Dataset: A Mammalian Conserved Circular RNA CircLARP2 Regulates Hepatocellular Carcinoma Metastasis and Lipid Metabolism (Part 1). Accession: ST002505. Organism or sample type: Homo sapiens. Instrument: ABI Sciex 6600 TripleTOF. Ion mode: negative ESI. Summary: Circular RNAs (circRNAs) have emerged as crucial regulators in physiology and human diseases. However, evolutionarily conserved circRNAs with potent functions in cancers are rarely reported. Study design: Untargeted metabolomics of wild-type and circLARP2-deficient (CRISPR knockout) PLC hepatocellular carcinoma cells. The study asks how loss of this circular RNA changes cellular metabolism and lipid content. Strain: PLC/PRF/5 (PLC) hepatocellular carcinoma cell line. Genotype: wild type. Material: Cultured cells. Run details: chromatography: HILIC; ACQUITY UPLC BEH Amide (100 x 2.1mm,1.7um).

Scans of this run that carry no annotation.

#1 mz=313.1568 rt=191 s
135.0422 / 500; 225.0624 / 999

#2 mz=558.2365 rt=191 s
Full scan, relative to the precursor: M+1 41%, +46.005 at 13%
196.0415 / 272; 214.0410 / 182; 229.1811 / 91; 229.2023 / 91; 253.2088 / 91; 281.2477 / 363; 283.2258 / 182; 283.2424 / 510; 303.2250 / 272; 327.2303 / 999; 361.1883 / 91; 478.2794 / 91; 500.2520 / 272; 500.2835 / 586; 506.3297 / 91; 524.2742 / 454; 524.2902 / 182

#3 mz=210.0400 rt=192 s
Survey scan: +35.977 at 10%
122.0668 / 999

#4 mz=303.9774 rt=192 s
72.9425 / 999; 123.0514 / 999; 189.0055 / 999

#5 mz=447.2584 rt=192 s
134.0382 / 999; 150.0414 / 999; 164.0565 / 999; 197.9783 / 999; 296.0862 / 999; 303.9791 / 999; 409.3304 / 999; 409.3447 / 999

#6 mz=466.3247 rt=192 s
43.0009 / 75; 78.9589 / 75; 168.0453 / 151; 168.0526 / 75; 195.9786 / 75; 197.9743 / 75; 241.2198 / 302; 269.2542 / 151; 358.9832 / 75; 377.2467 / 151; 447.2584 / 75; 466.3244 / 999

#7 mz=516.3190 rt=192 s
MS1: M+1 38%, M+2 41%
92.9272 / 39; 94.9236 / 39; 140.9728 / 39; 142.9735 / 78; 168.0398 / 39; 193.9773 / 39; 195.9766 / 78; 196.0356 / 118; 196.0474 / 78; 208.8452 / 78; 241.2176 / 78; 259.2410 / 196; 303.2348 / 999; 304.2291 / 78; 466.3274 / 649; 467.3293 / 78; 500.2489 / 78; 500.2709 / 196

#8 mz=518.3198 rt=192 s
78.9601 / 78; 92.9313 / 78; 120.0138 / 78; 140.9711 / 78; 150.8756 / 78; 210.8399 / 78; 241.2154 / 78; 250.9778 / 78; 303.2299 / 157; 305.9815 / 78; 466.2758 / 78; 466.3244 / 999; 467.3141 / 78; 468.3261 / 78; 468.3535 / 78; 500.0478 / 78

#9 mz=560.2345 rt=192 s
92.9245 / 200; 253.9763 / 200; 268.7933 / 200; 303.2324 / 599; 305.2470 / 200; 466.3304 / 999; 500.2709 / 400; 500.2992 / 200; 502.2717 / 200

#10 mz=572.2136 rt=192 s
252.9852 / 500; 253.9852 / 999; 266.8066 / 500; 303.2324 / 500; 480.2112 / 999; 500.2583 / 999; 500.2992 / 500; 502.2686 / 500; 536.2296 / 500; 560.2322 / 500

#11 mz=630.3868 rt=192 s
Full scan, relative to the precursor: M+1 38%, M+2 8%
110.0279 / 8; 126.0182 / 8; 127.0471 / 8; 164.0673 / 15; 180.0748 / 8; 181.0510 / 8; 184.0772 / 8; 198.0890 / 23; 226.2063 / 8; 283.2376 / 23; 337.2391 / 30; 337.2546 / 30; 465.3084 / 23; 465.3206 / 23; 536.2361 / 15; 586.3958 / 15; 628.3994 / 15; 630.3911 / 999

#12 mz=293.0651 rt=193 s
125.0451 / 999; 190.9866 / 250

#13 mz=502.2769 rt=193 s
78.9576 / 88; 89.9697 / 88; 196.0354 / 88; 210.8377 / 88; 224.0577 / 88; 226.2167 / 176; 226.2272 / 88; 227.2047 / 829; 228.1991 / 88; 242.0692 / 88; 304.2288 / 88; 305.2418 / 353; 306.2541 / 88; 412.2776 / 176; 412.2891 / 88; 452.2732 / 999; 452.3031 / 350; 468.9735 / 88

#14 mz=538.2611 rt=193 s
92.9285 / 69; 152.8842 / 69; 196.0393 / 138; 199.9561 / 69; 268.7953 / 69; 281.2285 / 138; 281.2379 / 277; 281.2544 / 492; 283.2634 / 364; 341.1931 / 69; 420.1004 / 69; 478.2943 / 344; 479.2843 / 69; 480.3061 / 999; 536.1900 / 69; 536.2388 / 138; 536.2583 / 138; 538.2548 / 207

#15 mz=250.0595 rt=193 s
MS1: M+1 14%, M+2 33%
82.0437 / 400; 95.9379 / 999

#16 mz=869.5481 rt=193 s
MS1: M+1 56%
241.0079 / 34; 283.2468 / 34; 419.2455 / 68; 437.2672 / 34; 721.4666 / 51; 747.4861 / 558; 748.5045 / 51; 808.5294 / 51; 834.5176 / 999; 835.4880 / 68

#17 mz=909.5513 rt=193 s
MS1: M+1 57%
834.5297 / 67; 869.5303 / 84; 906.6624 / 67; 907.5214 / 999

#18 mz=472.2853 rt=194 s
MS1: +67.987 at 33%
74.0277 / 86; 92.9271 / 86; 99.0511 / 86; 99.0581 / 86; 143.0456 / 345; 170.0016 / 86; 177.0310 / 999

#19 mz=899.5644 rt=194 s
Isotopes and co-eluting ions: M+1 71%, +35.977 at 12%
241.0056 / 19; 319.2697 / 6; 500.9021 / 6; 594.2986 / 6; 737.3250 / 6; 737.4013 / 12; 737.4242 / 6; 861.5970 / 6; 894.6944 / 6; 896.6793 / 6; 896.7382 / 12; 896.7719 / 6; 897.5421 / 204; 899.5596 / 999

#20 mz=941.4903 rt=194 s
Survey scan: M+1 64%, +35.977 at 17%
655.2234 / 27; 677.2303 / 27; 883.5244 / 315; 884.5354 / 27; 896.7172 / 27; 897.5547 / 124; 898.5316 / 41; 899.5511 / 999; 900.5165 / 41; 900.5376 / 175; 900.5882 / 68; 941.4983 / 837

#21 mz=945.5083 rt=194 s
300.9705 / 27; 374.9953 / 27; 655.2522 / 27; 883.5286 / 109; 883.5620 / 66; 884.5480 / 40; 885.5136 / 110; 885.5763 / 66; 887.5469 / 198; 897.5336 / 53; 897.5589 / 40; 899.5680 / 254; 941.4854 / 484; 941.5802 / 39; 942.4427 / 53; 942.4858 / 53; 942.5290 / 81; 945.4993 / 999

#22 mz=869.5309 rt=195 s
78.9588 / 10; 241.0056 / 10; 283.2538 / 20; 391.2267 / 20; 417.2224 / 10; 419.2598 / 10; 699.4707 / 10; 719.4448 / 10; 719.4674 / 20; 723.4945 / 50; 724.4813 / 10; 786.5262 / 20; 806.4888 / 30; 806.5287 / 10; 807.4947 / 10; 810.5402 / 110; 810.5881 / 10; 869.5217 / 999

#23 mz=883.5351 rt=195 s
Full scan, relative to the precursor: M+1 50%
881.5249 / 11; 883.5286 / 999

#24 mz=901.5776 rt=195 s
883.5286 / 999; 884.5229 / 81; 901.5668 / 159

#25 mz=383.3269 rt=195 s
145.1051 / 799; 383.3242 / 999

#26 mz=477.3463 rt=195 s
140.0068 / 86; 168.0489 / 172; 180.0370 / 86; 196.0375 / 259; 253.2176 / 574; 279.2105 / 86; 279.2364 / 86; 280.2375 / 259; 281.2523 / 999; 383.3187 / 86; 450.2617 / 172

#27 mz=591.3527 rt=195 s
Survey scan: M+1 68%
152.9938 / 40; 279.2199 / 40; 281.2499 / 200; 430.1451 / 40; 477.3578 / 80; 478.2762 / 40; 591.3467 / 999

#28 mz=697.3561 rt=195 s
115.0375 / 50; 283.2612 / 50; 283.2754 / 50; 519.4495 / 50; 581.3029 / 50; 591.3467 / 384; 591.3809 / 101; 697.3548 / 999

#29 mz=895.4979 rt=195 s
301.2146 / 29; 852.7941 / 29; 855.4305 / 71; 855.4921 / 999; 856.4952 / 72

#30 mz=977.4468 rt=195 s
521.6712 / 97; 855.4839 / 483; 855.5085 / 483; 859.5286 / 193; 860.5505 / 193; 861.5525 / 290; 895.4814 / 483; 895.5276 / 580; 895.5613 / 483; 896.5624 / 290; 917.4756 / 806; 917.5097 / 290; 918.4676 / 193; 919.4984 / 193; 941.4302 / 290; 941.4518 / 999; 941.4906 / 387; 959.4987 / 193

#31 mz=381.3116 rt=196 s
70.9451 / 200; 74.0278 / 400; 116.0525 / 400; 140.9744 / 200; 145.0949 / 200; 159.0966 / 200; 193.9733 / 200; 381.3158 / 999

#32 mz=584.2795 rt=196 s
140.0849 / 250; 145.0594 / 250; 262.1085 / 250; 368.2806 / 250; 412.2580 / 250; 518.2653 / 500; 518.2908 / 749; 518.3100 / 999; 548.2934 / 250

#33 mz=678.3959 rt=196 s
257.1119 / 67; 283.2470 / 67; 284.2222 / 67; 337.2442 / 67; 342.8227 / 67; 418.2481 / 67; 437.2588 / 67; 465.3144 / 134; 591.3364 / 134; 591.3877 / 67; 596.4043 / 999; 597.2728 / 67; 597.3036 / 134; 597.4102 / 134; 678.3871 / 134; 678.4017 / 67

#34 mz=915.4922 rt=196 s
281.2476 / 25; 857.5112 / 573; 858.5237 / 79; 858.5567 / 25; 872.7990 / 25; 872.8281 / 25; 874.5517 / 25; 875.5576 / 999; 876.5599 / 79; 876.5974 / 49; 897.4798 / 25; 897.5093 / 37; 912.7065 / 25

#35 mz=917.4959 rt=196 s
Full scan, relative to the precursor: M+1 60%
241.0212 / 47; 298.9727 / 94; 599.2902 / 47; 611.2338 / 47; 655.2421 / 47; 661.2011 / 94; 854.7977 / 47; 857.5153 / 702; 858.5197 / 94; 859.5410 / 369; 860.5135 / 94; 875.5576 / 925; 876.5391 / 94; 899.4973 / 188; 899.5184 / 141; 899.5690 / 94; 915.4763 / 522; 915.5869 / 999

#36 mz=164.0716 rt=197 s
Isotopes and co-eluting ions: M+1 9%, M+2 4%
95.9324 / 999

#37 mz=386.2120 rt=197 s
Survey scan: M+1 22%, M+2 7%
41.9987 / 100; 70.0625 / 33; 74.0241 / 311; 92.9272 / 33; 96.0329 / 67; 110.0485 / 67; 111.0576 / 33; 123.0529 / 33; 150.0775 / 33; 239.2160 / 67; 265.2228 / 67; 290.2135 / 67; 291.2053 / 999; 293.2158 / 100; 308.2393 / 566; 340.2207 / 211; 352.2209 / 440; 386.2126 / 67

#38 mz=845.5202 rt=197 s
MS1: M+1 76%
152.9955 / 19; 223.0032 / 19; 255.2339 / 57; 281.2451 / 38; 375.0609 / 19; 391.2158 / 38; 409.2364 / 57; 419.2428 / 38; 671.4219 / 38; 671.4583 / 38; 673.4697 / 342; 758.4792 / 76; 759.4934 / 38; 760.4424 / 38; 760.5083 / 422; 761.4734 / 38; 761.5123 / 57; 845.5299 / 999

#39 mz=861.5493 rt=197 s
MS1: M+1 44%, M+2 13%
859.5283 / 67; 861.5439 / 999

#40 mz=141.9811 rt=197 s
97.9328 / 999

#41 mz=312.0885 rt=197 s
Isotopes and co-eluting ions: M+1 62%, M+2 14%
46.9954 / 333; 119.0475 / 333; 134.0592 / 333; 135.0388 / 333; 146.0425 / 333; 148.0463 / 333; 160.0408 / 666; 220.1003 / 333; 226.0562 / 333; 227.0798 / 999; 232.1194 / 333; 241.0887 / 333; 250.0769 / 333; 250.0991 / 333; 257.9190 / 333

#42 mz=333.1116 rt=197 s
42.0033 / 79; 46.9973 / 157; 59.0136 / 79; 74.0266 / 157; 95.0303 / 79; 99.0064 / 157; 100.0058 / 157; 123.0545 / 79; 128.0325 / 999; 142.0559 / 79; 150.0585 / 236; 160.0621 / 79; 164.0564 / 79; 165.0459 / 79; 165.0712 / 79; 197.0658 / 157; 241.0603 / 236; 258.9242 / 157

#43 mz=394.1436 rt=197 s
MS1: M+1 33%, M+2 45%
88.0383 / 500; 99.0512 / 500; 128.0293 / 500; 146.8707 / 500; 147.0257 / 500; 212.0719 / 500; 241.0603 / 999; 260.0627 / 500

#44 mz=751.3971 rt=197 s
73.0397 / 23; 96.0081 / 70; 113.0358 / 23; 114.0179 / 176; 131.0438 / 70; 241.0080 / 23; 265.2182 / 23; 266.2123 / 23; 270.7942 / 23; 281.2404 / 23; 282.3466 / 23; 283.2327 / 999; 398.2648 / 117; 467.2439 / 23; 579.2717 / 23; 715.2716 / 23; 749.0355 / 23; 751.3870 / 639

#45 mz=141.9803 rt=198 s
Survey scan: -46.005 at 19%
97.9342 / 999; 98.9925 / 250

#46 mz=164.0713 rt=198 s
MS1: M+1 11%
108.0165 / 999

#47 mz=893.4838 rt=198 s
281.2523 / 24; 609.1929 / 24; 611.2166 / 24; 627.2129 / 24; 629.2027 / 24; 637.2042 / 24; 639.2311 / 24; 655.2351 / 47; 673.4810 / 24; 760.4661 / 24; 833.5080 / 999; 834.5306 / 172; 834.5712 / 70; 835.4807 / 47; 835.5375 / 118; 891.4832 / 253; 891.6006 / 133; 891.6468 / 47

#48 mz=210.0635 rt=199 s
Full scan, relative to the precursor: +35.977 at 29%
78.9601 / 999

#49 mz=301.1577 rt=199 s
42.9963 / 500; 43.0009 / 500; 78.9576 / 500; 87.9725 / 999; 95.0222 / 500; 114.0345 / 999; 126.0024 / 999; 154.0349 / 500; 239.0858 / 500

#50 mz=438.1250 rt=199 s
94.9277 / 333; 203.9499 / 333; 243.1046 / 333; 283.2353 / 999; 284.2317 / 333; 313.1086 / 666; 313.1236 / 333; 323.1432 / 333

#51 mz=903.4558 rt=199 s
70.9463 / 29; 748.4784 / 29; 748.5322 / 29; 749.5090 / 29; 772.3929 / 29; 830.3346 / 29; 832.9401 / 29; 835.5416 / 999; 836.5004 / 58; 836.5370 / 117; 836.5695 / 58; 866.4388 / 29; 866.4966 / 29; 866.5587 / 58; 866.5959 / 29; 867.4234 / 58; 867.4689 / 58; 903.4548 / 145

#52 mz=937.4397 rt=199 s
835.5254 / 582; 835.5660 / 122; 836.5370 / 122; 865.4381 / 61; 866.5711 / 61; 867.4152 / 122; 867.4441 / 61; 867.4772 / 61; 902.5428 / 61; 903.3915 / 61; 903.4464 / 122; 903.5477 / 999; 919.4731 / 61

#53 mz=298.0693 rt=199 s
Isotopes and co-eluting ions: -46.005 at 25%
92.9286 / 666; 110.0574 / 999; 152.0689 / 333; 154.0489 / 999; 154.0576 / 333; 184.0582 / 333

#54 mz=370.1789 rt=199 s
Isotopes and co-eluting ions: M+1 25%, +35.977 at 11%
41.9969 / 500; 138.9696 / 500; 154.0489 / 500; 223.1776 / 500; 227.0567 / 500; 283.0603 / 500; 292.2039 / 999; 292.2135 / 500

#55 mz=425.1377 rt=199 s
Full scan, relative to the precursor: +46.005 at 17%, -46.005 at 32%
114.0345 / 333; 140.9745 / 333; 155.0831 / 999; 174.0526 / 333; 177.0256 / 333; 192.0680 / 333; 193.9734 / 333; 229.1151 / 333; 229.1343 / 666; 255.1106 / 999; 273.1185 / 333; 388.8822 / 333; 388.9016 / 333

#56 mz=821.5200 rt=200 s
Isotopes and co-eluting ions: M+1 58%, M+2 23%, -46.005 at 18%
241.0081 / 21; 720.4675 / 31; 735.5261 / 21; 805.4567 / 42; 805.4886 / 52; 805.5245 / 21; 807.5037 / 999; 808.4743 / 42; 808.5023 / 67

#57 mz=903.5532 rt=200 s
652.4649 / 51; 720.4411 / 51; 734.4481 / 51; 734.4861 / 51; 805.4806 / 102; 805.4966 / 102; 807.5117 / 999; 808.4783 / 51; 808.5223 / 153; 821.4468 / 101; 821.5354 / 717; 822.0268 / 51; 822.2001 / 51; 822.4418 / 51; 822.4861 / 102; 822.5305 / 102; 822.5546 / 51; 903.5562 / 740

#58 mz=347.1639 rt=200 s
240.8577 / 999; 243.2493 / 999; 244.2298 / 500; 245.8267 / 500

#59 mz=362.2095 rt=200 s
94.9277 / 999; 96.9218 / 666; 282.0942 / 333; 318.2415 / 333

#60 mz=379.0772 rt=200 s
74.0193 / 500; 120.9747 / 999; 157.0755 / 999; 201.0606 / 500; 232.0083 / 999; 250.0793 / 500
